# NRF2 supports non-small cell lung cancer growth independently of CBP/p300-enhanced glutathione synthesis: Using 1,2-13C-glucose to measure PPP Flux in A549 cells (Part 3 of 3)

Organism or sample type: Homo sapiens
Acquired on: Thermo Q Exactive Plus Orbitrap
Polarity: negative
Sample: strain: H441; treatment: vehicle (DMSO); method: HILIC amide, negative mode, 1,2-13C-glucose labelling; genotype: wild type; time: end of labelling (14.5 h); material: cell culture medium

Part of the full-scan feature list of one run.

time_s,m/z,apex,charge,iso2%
75,455.349,7.7e4,-,-
75,202.995,7.7e4,-,-
75,101.023,3.7e5,-,-
75,88.011,2.5e5,-,-
75,425.123,2.5e5,1,-
75,305.096,2.4e5,-,-
75,383.991,1.9e5,-,-
75,256.192,1.8e5,-,-
75,159.065,1.7e5,-,-
75,225.112,1.3e5,-,-
75,159.102,1.3e5,-,-
75,187.133,1.2e5,-,-
75,348.042,1.1e5,-,-
75,181.086,1.1e5,-,-
75,195.102,1.1e5,-,-
75,356.972,1.0e5,-,-
75,223.097,9.3e4,-,-
75,365.210,9.2e4,-,-
75,103.039,9.0e4,-,-
75,96.968,8.5e4,-,-
75,201.149,8.5e4,-,-
75,331.033,8.5e4,-,-
75,241.144,7.7e4,-,-
75,370.108,2.1e5,-,-
75,255.114,2.0e5,-,-
75,187.060,1.9e5,-,-
75,327.057,1.7e5,-,-
75,302.055,1.7e5,-,-
75,398.123,1.3e5,-,-
75,327.086,1.3e5,-,-
75,183.102,9.4e4,-,-
75,99.044,8.8e4,-,-
75,261.109,8.7e4,-,-
75,111.044,8.0e4,-,-
75,307.112,1.1e6,-,-
75,115.075,1.0e6,-,-
75,101.059,7.7e5,-,-
75,303.013,2.8e5,-,-
75,305.010,1.4e5,-,-
75,138.055,1.0e5,-,-
75,185.045,8.9e4,-,-
76,330.032,8.6e5,-,-
76,305.172,3.3e5,-,-
76,201.025,2.6e5,-,-
76,95.024,1.8e5,-,-
76,342.101,1.8e5,-,-
76,278.153,1.6e5,-,-
76,274.048,9.7e4,-,-
76,250.981,1.2e5,-,-
76,137.985,1.0e5,-,-
76,549.103,8.6e4,-,-
76,169.876,2.7e5,-,-
76,308.115,1.8e5,-,-
76,143.034,7.7e4,-,-
77,116.923,8.7e4,-,-
77,175.000,7.8e4,-,-
77,134.035,5.0e5,-,-
77,85.028,2.1e5,-,-
77,328.070,1.3e5,-,-
77,112.014,1.2e5,-,-
77,288.909,1.1e5,-,-
77,196.010,9.4e4,-,-
77,172.957,1.2e6,-,-
77,129.018,7.4e5,1,9
77,173.003,1.9e5,-,-
77,119.975,1.7e5,-,-
77,325.311,8.1e4,-,-
77,116.971,9.5e4,-,-
77,211.930,8.6e4,-,-
78,292.946,1.0e5,-,-
78,87.007,2.7e5,-,-
78,232.979,1.9e5,-,-
78,173.957,1.6e5,-,-
78,350.860,1.0e5,-,-
78,89.042,9.0e4,-,-
78,355.081,8.3e4,-,-
78,130.991,7.8e5,-,-
78,169.876,2.4e5,-,-
78,278.000,2.2e5,-,-
78,213.055,1.5e5,-,-
78,314.930,1.5e5,-,-
78,130.956,1.1e5,-,-
78,116.886,8.8e4,-,-
78,174.954,7.9e4,-,-
78,248.846,4.8e5,-,-
78,313.931,3.9e5,-,-
78,232.924,3.1e5,-,-
78,273.883,1.6e5,-,-
78,116.971,1.2e5,-,-
78,248.998,9.8e4,-,-
78,156.943,8.9e4,-,-
79,196.994,2.6e5,-,-
79,286.912,2.3e5,-,-
79,154.946,1.9e5,-,-
79,237.950,1.1e5,-,-
79,135.044,7.9e4,-,-
79,200.022,7.7e4,-,-
79,173.045,8.7e4,-,-
79,105.045,8.1e4,-,-
79,118.029,2.0e5,-,-
79,114.018,9.8e4,-,-
79,233.924,7.8e4,-,-
80,156.004,1.7e5,-,-
80,157.050,1.7e5,-,-
80,145.049,2.1e5,-,-
80,62.020,1.9e5,-,-
80,299.006,7.7e4,-,-
80,62.003,1.3e5,-,-
81,249.100,5.0e5,-,-
81,60.031,1.5e5,-,-
81,61.985,9.7e4,-,-
81,113.060,8.2e4,-,-
81,132.922,2.5e5,-,-
81,259.731,1.2e5,-,-
81,348.960,9.6e4,-,-
82,165.893,4.2e5,-,-
82,60.018,2.5e5,-,-
82,178.843,2.4e5,-,-
82,215.824,2.2e5,-,-
82,268.740,1.7e5,-,-
82,257.733,1.2e5,-,-
82,254.882,4.5e5,-,-
82,61.985,1.2e5,-,-
82,332.859,1.1e5,-,-
82,215.781,9.6e4,-,-
82,169.849,8.1e4,-,-
82,163.895,4.7e5,-,-
82,252.884,4.1e5,-,-
82,294.931,8.4e4,-,-
82,296.929,7.9e4,-,-
82,266.741,1.8e5,-,-
82,346.962,1.1e5,-,-
82,392.819,8.3e4,-,-
83,134.893,1.0e6,-,-
83,248.846,5.5e5,-,-
83,213.825,3.2e5,-,-
83,211.826,2.5e5,-,-
83,60.019,2.3e5,-,-
83,330.861,1.1e5,-,-
83,301.888,8.3e4,-,-
83,140.918,7.9e4,-,-
83,180.841,2.5e5,-,-
83,60.001,1.5e5,-,-
83,438.794,1.6e5,-,-
83,434.796,1.7e5,-,-
83,213.783,1.6e5,-,-
83,248.952,1.5e5,-,-
84,436.795,3.2e5,-,-
84,99.019,1.1e5,-,-
84,168.066,8.2e4,-,-
84,120.015,1.1e5,-,-
84,99.924,1.3e5,-,-
84,248.948,1.0e5,-,-
84,122.024,1.0e5,-,-
84,135.970,1.2e6,-,-
84,398.034,7.8e4,-,-
84,303.886,7.7e4,-,-
85,223.019,1.2e5,-,-
85,249.100,5.5e5,-,-
85,339.200,9.3e4,-,-
85,337.236,8.9e4,-,-
86,134.894,8.7e5,-,-
86,99.924,1.1e5,-,-
86,268.094,8.2e4,-,-
87,62.243,3.2e5,-,-
87,248.959,9.0e5,-,-
87,248.847,5.4e5,-,-
87,61.971,1.3e5,-,-
87,157.086,2.5e5,-,-
87,112.998,8.2e4,-,-
87,116.923,7.8e4,-,-
88,227.092,1.4e5,-,-
88,292.891,9.1e4,-,-
88,169.876,2.0e5,-,-
88,134.894,8.7e5,-,-
88,228.160,5.3e5,1,-
88,116.971,8.8e4,-,-
88,62.003,1.2e5,-,-
89,168.998,3.6e5,-,-
89,262.988,9.9e4,-,-
89,95.980,9.8e4,-,-
89,99.924,1.3e5,-,-
90,325.311,9.9e4,-,-
90,143.990,1.4e5,-,-
90,229.020,8.5e4,-,-
90,145.086,9.8e4,-,-
90,116.969,8.3e4,-,-
91,249.100,5.5e5,-,-
91,116.971,1.0e5,-,-
91,99.924,1.3e5,-,-
91,130.991,8.5e5,-,-
91,72.992,4.0e5,-,-
91,142.019,3.6e5,-,-
91,128.045,8.2e4,-,-
91,111.080,1.2e5,-,-
91,176.038,1.1e5,-,-
92,85.998,1.5e5,-,-
92,158.988,1.0e5,-,-
92,251.059,1.1e5,-,-
92,350.255,8.9e4,-,-
92,100.003,2.5e5,-,-
92,146.907,1.3e5,-,-
92,229.050,7.7e4,-,-
93,248.846,5.3e5,-,-
93,190.883,1.5e5,-,-
93,116.933,1.9e5,-,-
93,155.070,3.7e5,-,-
93,211.170,9.4e4,-,-
93,248.944,8.2e4,-,-
93,116.923,7.8e4,-,-
94,210.025,1.1e5,-,-
94,169.876,2.5e5,-,-
94,371.255,2.2e5,-,-
94,183.006,1.7e5,-,-
95,249.100,5.2e5,-,-
95,207.050,1.8e5,-,-
95,60.031,1.5e5,-,-
95,267.047,1.3e5,-,-
95,60.019,2.0e5,-,-
95,129.018,1.4e5,-,-
95,137.023,8.8e4,-,-
96,169.876,2.7e5,-,-
96,154.946,1.6e5,-,-
96,192.883,1.4e5,-,-
96,240.036,1.2e5,-,-
96,237.061,9.7e4,-,-
96,105.045,8.2e4,-,-
96,147.029,1.8e5,-,-
96,109.039,3.9e5,-,-
96,75.007,2.7e5,-,-
96,116.933,1.9e5,-,-
96,111.019,1.9e5,-,-
96,248.948,1.2e5,-,-
96,185.003,8.3e4,-,-
97,248.846,5.3e5,-,-
97,86.023,1.2e5,-,-
97,173.117,1.1e5,-,-
97,116.971,9.1e4,-,-
97,125.899,7.8e4,-,-
97,125.042,1.6e5,-,-
97,298.060,9.3e4,-,-
97,162.939,7.9e4,-,-
97,331.033,7.9e4,-,-
97,249.103,4.4e5,-,-
97,209.045,2.7e5,-,-
97,89.014,2.2e5,-,-
98,305.010,1.1e5,-,-
98,95.980,1.0e5,-,-
99,62.003,1.4e5,-,-
99,116.923,7.7e4,-,-
99,114.026,7.8e5,-,-
99,126.904,2.2e5,-,-
99,248.998,1.3e5,-,-
99,177.040,1.7e5,-,-
100,220.995,9.0e4,-,-
100,112.984,6.4e5,-,-
100,434.251,1.4e5,-,-
100,369.097,8.5e4,-,-
100,172.021,1.9e5,-,-
100,215.148,8.2e4,-,-
100,248.846,5.5e5,-,-
100,146.907,1.6e5,-,-
101,220.060,1.2e5,-,-
101,203.026,1.1e5,-,-
101,89.014,9.7e5,-,-
101,248.990,3.2e5,-,-
101,217.020,2.9e5,-,-
101,169.876,2.9e5,-,-
101,174.995,1.8e5,-,-
101,270.073,1.2e5,-,-
101,136.025,9.1e4,-,-
101,249.002,8.8e4,-,-
101,130.991,9.4e5,-,-
101,383.881,5.5e5,-,-
101,214.144,5.1e5,-,-
101,175.107,8.2e4,-,-
102,116.933,1.7e5,-,-
102,263.984,9.2e4,-,-
102,178.842,8.9e4,-,-
102,185.081,8.8e4,-,-
102,115.075,3.6e5,-,-
102,180.037,8.5e4,-,-
102,62.003,1.4e5,-,-
102,92.024,1.2e5,-,-
102,241.108,1.0e5,-,-
103,132.037,6.6e5,-,-
103,88.011,4.8e5,-,-
103,72.016,1.3e5,-,-
103,193.069,8.7e4,-,-
103,215.023,7.6e5,-,-
103,249.100,5.4e5,-,-
103,150.048,3.2e5,-,-
103,279.160,2.2e5,-,-
103,239.068,1.8e5,-,-
103,116.969,7.9e4,-,-
103,123.055,3.1e5,-,-
103,118.021,1.3e5,-,-
103,128.034,1.1e5,-,-
103,268.094,8.9e4,-,-
103,114.027,1.2e6,-,-
103,101.023,8.0e5,-,-
103,134.894,7.9e5,-,-
103,179.046,5.8e5,-,-
104,130.991,9.2e5,-,-
104,61.972,9.8e4,-,-
104,118.055,7.7e4,-,-
104,71.013,2.2e5,-,-
104,192.066,6.3e5,-,-
104,184.084,1.0e5,-,-
104,122.035,7.7e4,-,-
105,135.970,1.1e6,-,-
105,134.893,8.2e5,-,-
106,114.027,1.1e6,1,-
106,257.054,4.5e5,-,-
106,230.034,2.1e5,-,-
106,113.023,1.7e5,-,-
106,232.031,9.2e4,-,-
106,134.893,8.2e5,-,-
106,131.034,9.4e4,-,-
106,255.196,8.3e4,-,-
106,169.876,2.1e5,-,-
106,131.070,1.1e5,-,-
106,143.020,9.4e4,-,-
106,346.260,8.5e4,-,-
107,381.881,5.8e5,-,-
107,96.975,7.8e4,-,-
107,89.020,8.0e4,-,-
107,116.933,1.9e5,-,-
107,146.907,1.5e5,-,-
107,148.969,1.0e5,-,-
108,248.845,5.2e5,-,-
108,90.026,1.8e5,-,-
108,225.052,1.1e5,-,-
108,294.982,1.0e5,-,-
108,86.032,1.6e5,-,-
108,99.924,1.5e5,-,-
108,180.041,8.3e4,-,-
109,135.970,1.1e6,-,-
109,337.906,4.9e5,-,-
109,89.023,3.8e5,-,-
109,248.998,1.2e5,-,-
109,95.980,1.1e5,-,-
109,248.944,1.0e5,-,-
109,339.904,2.3e5,-,-
110,248.849,3.6e5,-,-
110,211.097,1.0e5,-,-
110,262.091,8.6e4,-,-
110,130.991,8.5e5,-,-
110,249.099,5.1e5,-,-
110,168.066,9.9e4,-,-
110,114.026,1.0e6,-,-
110,147.029,8.9e4,-,-
111,390.847,1.5e5,-,-
111,159.102,1.2e5,-,-
111,471.943,9.1e4,-,-
112,242.043,3.0e5,-,-
112,115.002,2.1e5,-,-
112,266.078,9.3e4,-,-
112,248.846,5.3e5,-,-
112,60.019,2.4e5,-,-
112,99.924,1.4e5,-,-
112,146.907,1.4e5,-,-
112,117.018,1.1e5,-,-
112,185.081,8.5e4,-,-
112,174.104,8.2e4,-,-
113,116.969,7.8e4,-,-
113,85.028,2.1e5,-,-
113,178.050,1.8e5,-,-
113,337.236,9.4e4,-,-
114,156.990,9.7e5,-,-
114,261.134,1.1e5,-,-
114,249.100,4.9e5,-,-
114,169.876,2.3e5,-,-
114,256.961,1.3e5,-,-
114,248.998,1.0e5,-,-
114,201.905,9.4e4,-,-
114,144.922,8.1e4,-,-
115,114.933,7.3e5,-,-
115,118.926,4.0e5,-,-
115,161.913,3.4e5,-,-
115,99.924,1.8e5,-,-
115,137.891,8.3e4,-,-
115,272.883,6.2e5,-,-
115,238.134,4.4e5,-,-
115,100.932,2.8e5,-,-
115,169.876,2.7e5,-,-
116,131.060,1.3e5,-,-
116,99.044,1.1e5,-,-
116,98.023,6.8e5,-,-
116,75.007,2.1e5,-,-
116,239.138,7.9e4,-,-
116,169.876,2.8e5,-,-
116,137.023,8.7e4,-,-
117,127.000,1.0e6,-,-
117,116.933,2.3e5,-,-
117,298.156,1.4e5,-,-
117,140.985,4.2e5,-,-
117,125.899,7.9e4,-,-
117,134.894,1.1e6,-,-
117,392.846,1.8e5,-,-
